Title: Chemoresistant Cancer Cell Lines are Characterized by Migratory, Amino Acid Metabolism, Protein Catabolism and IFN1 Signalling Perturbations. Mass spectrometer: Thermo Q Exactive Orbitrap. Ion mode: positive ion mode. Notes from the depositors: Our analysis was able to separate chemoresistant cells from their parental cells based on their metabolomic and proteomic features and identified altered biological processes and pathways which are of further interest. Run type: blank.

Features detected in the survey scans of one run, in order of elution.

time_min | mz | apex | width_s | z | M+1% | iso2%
0.06 | 331.2534 | 5.9e5 | 15 | - | - | -
0.11 | 128.0707 | 4.4e5 | 18 | - | - | -
0.15 | 233.9338 | 6.5e5 | 15 | - | - | -
0.20 | 244.7899 | 4.2e5 | 13 | - | - | -
0.21 | 227.6770 | 6.1e5 | 23 | - | - | -
0.21 | 287.8153 | 3.5e5 | 7 | - | - | -
0.23 | 232.1902 | 5.6e5 | 7 | - | - | -
0.24 | 501.7154 | 6.1e5 | 21 | - | - | -
0.26 | 233.9240 | 7.4e5 | 9 | - | - | -
0.27 | 150.1123 | 3.5e5 | 8 | - | - | -
0.31 | 224.1280 | 6.9e5 | 36 | - | - | -
0.31 | 95.0604 | 4.5e5 | 6 | - | - | -
0.31 | 129.9579 | 4.4e5 | 7 | - | - | -
0.32 | 475.3253 | 1.3e6 | 9 | - | - | -
0.32 | 227.1875 | 5.8e5 | 9 | - | - | -
0.32 | 250.1181 | 5.1e5 | 5 | - | - | -
0.34 | 331.7242 | 4.7e5 | 17 | - | - | -
0.35 | 235.9378 | 8.4e5 | 6 | - | - | -
0.35 | 223.0966 | 4.6e5 | 5 | - | - | -
0.35 | 515.6731 | 3.5e5 | 7 | - | - | -
0.35 | 103.9606 | 3.3e5 | 5 | - | - | -
0.37 | 329.8448 | 3.9e5 | 24 | - | - | -
0.38 | 146.9568 | 1.0e6 | 9 | - | - | -
0.41 | 144.1026 | 4.8e5 | 16 | - | - | -
0.43 | 130.0860 | 3.7e5 | 15 | - | - | -
0.44 | 209.1647 | 6.0e5 | 25 | - | - | -
0.44 | 232.1906 | 5.2e5 | 13 | - | - | -
0.47 | 326.8233 | 5.5e5 | 15 | - | - | -
0.47 | 95.0605 | 3.7e5 | 10 | - | - | -
0.52 | 147.0293 | 7.2e5 | 14 | - | - | -
0.53 | 684.5700 | 5.9e5 | 7 | - | - | -
0.53 | 129.9580 | 5.0e5 | 6 | - | - | -
0.56 | 212.1056 | 5.8e5 | 54 | - | - | -
0.58 | 507.7092 | 4.4e5 | 7 | - | - | -
0.59 | 287.8150 | 5.1e5 | 55 | - | - | -
0.61 | 351.7521 | 6.7e5 | 25 | - | - | -
0.61 | 227.1874 | 6.3e5 | 9 | - | - | -
0.62 | 463.6822 | 4.9e5 | 20 | - | - | -
0.64 | 461.6841 | 5.9e5 | 25 | - | - | -
0.65 | 133.9598 | 4.6e5 | 15 | - | - | -
0.67 | 250.1183 | 5.5e5 | 17 | - | - | -
0.68 | 316.2853 | 4.5e5 | 8 | - | - | -
0.70 | 114.0915 | 3.7e5 | 10 | - | - | -
0.71 | 684.5723 | 8.5e5 | 24 | - | - | -
0.71 | 92.0584 | 4.1e5 | 23 | - | - | -
0.74 | 233.9390 | 8.6e5 | 21 | - | - | -
0.74 | 168.0687 | 6.3e5 | 18 | - | - | -
0.74 | 106.0864 | 3.9e5 | 11 | - | - | -
0.76 | 147.0044 | 1.3e6 | 16 | - | - | -
0.76 | 233.9240 | 8.4e5 | 11 | - | - | -
0.76 | 329.8451 | 4.2e5 | 10 | - | - | -
0.76 | 194.8940 | 3.6e5 | 12 | - | - | -
0.77 | 232.1906 | 5.8e5 | 17 | - | - | -
0.77 | 150.1124 | 3.0e5 | 7 | - | - | -
0.77 | 113.0709 | 2.9e5 | 8 | - | - | -
0.80 | 388.2529 | 3.1e5 | 19 | - | - | -
0.82 | 300.2027 | 3.9e5 | 8 | - | - | -
0.85 | 171.1490 | 5.7e5 | 6 | - | - | -
0.87 | 116.0707 | 4.7e5 | 5 | - | - | -
0.87 | 239.1277 | 3.7e5 | 10 | - | - | -
0.90 | 130.1590 | 6.7e5 | 26 | - | - | -
0.90 | 507.7098 | 5.7e5 | 13 | - | - | -
0.90 | 340.7386 | 5.0e5 | 9 | - | - | -
0.91 | 250.1184 | 5.6e5 | 5 | - | - | -
0.94 | 145.0256 | 1.1e6 | 42 | - | - | -
0.94 | 244.7899 | 3.6e5 | 9 | - | - | -
0.96 | 331.2540 | 8.4e5 | 45 | - | - | -
1.00 | 463.6821 | 6.1e5 | 22 | - | - | -
1.00 | 329.8449 | 4.3e5 | 14 | - | - | -
1.02 | 144.1035 | 6.6e5 | 20 | - | - | -
1.02 | 145.8691 | 5.7e5 | 13 | - | - | -
1.02 | 128.0708 | 4.7e5 | 10 | - | - | -
1.05 | 324.8855 | 6.4e5 | 5 | - | - | -
1.06 | 123.0551 | 5.9e5 | 19 | - | - | -
1.08 | 147.0000 | 1.3e6 | 23 | - | - | -
1.08 | 235.9378 | 7.6e5 | 7 | - | - | -
1.08 | 130.0860 | 3.3e5 | 6 | - | - | -
1.09 | 233.9534 | 6.1e5 | 15 | - | - | -
1.09 | 241.1544 | 4.7e5 | 17 | - | - | -
1.11 | 233.9391 | 8.5e5 | 25 | - | - | -
1.11 | 227.6770 | 5.7e5 | 26 | - | - | -
1.11 | 340.7387 | 4.8e5 | 6 | - | - | -
1.12 | 146.9573 | 8.8e5 | 12 | - | - | -
1.12 | 376.7475 | 4.4e5 | 56 | - | - | -
1.12 | 106.9569 | 3.6e5 | 20 | - | - | -
1.14 | 106.0864 | 5.9e5 | 10 | - | - | -
1.15 | 426.7397 | 4.1e5 | 13 | - | - | -
1.17 | 171.1490 | 6.6e5 | 35 | - | - | -
1.17 | 340.2165 | 5.0e5 | 5 | - | - | -
1.18 | 227.1874 | 5.6e5 | 12 | - | - | -
1.21 | 133.9597 | 4.0e5 | 11 | - | - | -
1.23 | 217.1070 | 5.1e5 | 24 | - | - | -
1.24 | 277.2293 | 5.4e5 | 20 | - | - | -
1.24 | 507.7097 | 5.3e5 | 25 | - | - | -
1.26 | 168.0687 | 7.3e5 | 26 | - | - | -
1.27 | 106.9570 | 3.4e5 | 5 | - | - | -
1.29 | 235.8737 | 4.5e5 | 5 | - | - | -
1.30 | 146.9619 | 1.1e6 | 15 | - | - | -
1.32 | 193.0946 | 4.1e5 | 24 | - | - | -
1.32 | 244.7892 | 3.6e5 | 6 | - | - | -
1.35 | 232.1906 | 5.5e5 | 24 | - | - | -
1.35 | 682.5192 | 4.9e5 | 28 | - | - | -
1.36 | 151.0967 | 6.1e5 | 59 | - | - | -
1.36 | 239.1277 | 4.6e5 | 9 | - | - | -
1.40 | 100.1121 | 5.5e5 | 36 | - | - | -
1.41 | 130.1590 | 6.0e5 | 25 | - | - | -
1.43 | 250.1184 | 4.2e5 | 11 | - | - | -
1.44 | 326.8287 | 5.7e5 | 5 | - | - | -
1.46 | 194.1176 | 5.8e5 | 44 | - | - | -
1.46 | 142.0859 | 4.6e5 | 18 | - | - | -
1.47 | 146.9564 | 7.8e5 | 8 | - | - | -
1.47 | 420.7461 | 6.1e5 | 21 | - | - | -
1.47 | 227.1875 | 5.8e5 | 24 | - | - | -
1.47 | 501.7145 | 5.4e5 | 18 | - | - | -
1.49 | 329.8448 | 5.4e5 | 36 | - | - | -
1.50 | 106.0863 | 5.1e5 | 9 | - | - | -
1.50 | 147.0761 | 3.1e5 | 7 | - | - | -
1.52 | 326.8233 | 6.1e5 | 10 | - | - | -
1.52 | 113.0707 | 4.2e5 | 6 | - | - | -
1.53 | 340.7389 | 5.6e5 | 13 | - | - | -
1.53 | 145.0113 | 4.2e5 | 12 | - | - | -
1.55 | 147.0283 | 7.5e5 | 128 | - | - | -
1.55 | 600.6074 | 4.9e5 | 6 | - | - | -
1.56 | 331.7241 | 6.1e5 | 32 | - | - | -
1.56 | 133.9597 | 3.9e5 | 15 | - | - | -
1.58 | 336.1806 | 5.1e5 | 19 | - | - | -
1.58 | 594.6450 | 3.6e5 | 7 | - | - | -
1.59 | 239.1388 | 7.2e5 | 83 | - | - | -
1.59 | 144.1030 | 6.4e5 | 7 | - | - | -
1.59 | 331.2015 | 3.2e5 | 6 | - | - | -
1.62 | 232.1902 | 5.5e5 | 7 | - | - | -
1.62 | 250.1182 | 3.8e5 | 21 | - | - | -
1.65 | 146.9353 | 5.5e5 | 22 | - | - | -
1.67 | 144.9346 | 1.3e6 | 51 | - | - | -
1.67 | 145.0248 | 8.2e5 | 15 | - | - | -
1.67 | 227.6770 | 4.8e5 | 6 | - | - | -
1.68 | 212.0845 | 6.0e5 | 64 | - | - | -
1.68 | 92.0585 | 3.8e5 | 32 | - | - | -
1.70 | 145.0309 | 1.2e6 | 13 | - | - | -
1.73 | 146.9641 | 7.5e5 | 19 | - | - | -
1.73 | 168.0688 | 6.5e5 | 7 | - | - | -
1.73 | 376.7474 | 5.0e5 | 26 | - | - | -
1.74 | 145.0071 | 1.1e6 | 10 | - | - | -
1.74 | 246.8762 | 7.4e5 | 74 | - | - | -
1.74 | 594.6434 | 4.9e5 | 10 | - | - | -
1.74 | 95.0605 | 4.4e5 | 7 | - | - | -
1.76 | 232.1905 | 4.2e5 | 5 | - | - | -
1.76 | 419.0547 | 3.7e5 | 6 | - | - | -
1.77 | 244.7905 | 4.1e5 | 4 | - | - | -
1.77 | 239.1273 | 3.8e5 | 5 | - | - | -
1.77 | 133.9597 | 3.7e5 | 5 | - | - | -
1.79 | 351.7518 | 6.0e5 | 13 | - | - | -
1.79 | 114.0914 | 5.2e5 | 73 | - | - | -
1.80 | 130.1590 | 4.2e5 | 7 | - | - | -
1.80 | 698.5423 | 3.3e5 | 10 | - | - | -
1.82 | 233.9390 | 8.1e5 | 17 | - | - | -
1.82 | 333.7226 | 3.4e5 | 6 | - | - | -
1.83 | 142.0860 | 4.2e5 | 10 | - | - | -
1.83 | 106.9569 | 3.4e5 | 5 | - | - | -
1.85 | 336.1804 | 4.7e5 | 9 | - | - | -
1.86 | 146.9606 | 1.2e6 | 10 | - | - | -
1.88 | 326.8231 | 5.7e5 | 16 | - | - | -
1.88 | 186.1239 | 3.3e5 | 7 | - | - | -
1.91 | 150.1124 | 9.9e5 | 15 | - | - | -
1.91 | 597.6388 | 8.2e5 | 38 | - | - | -
1.91 | 324.8059 | 7.1e5 | 7 | - | - | -
1.91 | 194.1178 | 5.2e5 | 25 | - | - | -
1.92 | 212.1056 | 5.7e5 | 63 | - | - | -
1.94 | 232.1907 | 5.6e5 | 13 | - | - | -
1.94 | 95.0604 | 4.8e5 | 19 | - | - | -
1.94 | 128.0707 | 3.5e5 | 5 | - | - | -
1.99 | 239.1275 | 4.4e5 | 16 | - | - | -
2.00 | 227.6771 | 5.3e5 | 18 | - | - | -
2.02 | 113.0708 | 4.8e5 | 7 | - | - | -
2.03 | 130.1590 | 4.6e5 | 24 | - | - | -
2.05 | 142.0860 | 4.1e5 | 7 | - | - | -
2.05 | 106.0864 | 3.9e5 | 20 | - | - | -
2.06 | 100.1120 | 4.8e5 | 34 | - | - | -
2.12 | 146.9997 | 1.3e6 | 4 | - | - | -
2.12 | 146.9641 | 6.8e5 | 5 | - | - | -
2.12 | 335.8089 | 6.2e5 | 25 | - | - | -
2.14 | 501.7157 | 6.9e5 | 60 | - | - | -
2.14 | 329.8446 | 6.7e5 | 12 | - | - | -
2.14 | 171.1488 | 5.8e5 | 13 | - | - | -
2.17 | 116.0707 | 6.6e5 | 116 | - | - | -
2.17 | 224.1280 | 6.1e5 | 107 | - | - | -
2.17 | 507.7096 | 5.2e5 | 30 | - | - | -
2.20 | 217.1071 | 4.3e5 | 23 | - | - | -
2.21 | 244.7892 | 5.0e5 | 5 | - | - | -
2.21 | 256.0589 | 3.6e5 | 15 | - | - | -
2.23 | 233.9390 | 8.7e5 | 52 | - | - | -
2.23 | 351.7516 | 6.1e5 | 28 | - | - | -
2.23 | 142.0860 | 4.8e5 | 6 | - | - | -
2.24 | 144.9663 | 1.1e6 | 4 | - | - | -
2.26 | 507.7096 | 5.8e5 | 45 | - | - | -
2.26 | 702.4962 | 4.7e5 | 8 | - | - | -
2.26 | 343.3045 | 3.8e5 | 10 | - | - | -
2.27 | 113.0708 | 3.6e5 | 11 | - | - | -
2.29 | 146.9995 | 1.2e6 | 7 | - | - | -
2.29 | 146.9643 | 7.4e5 | 8 | - | - | -
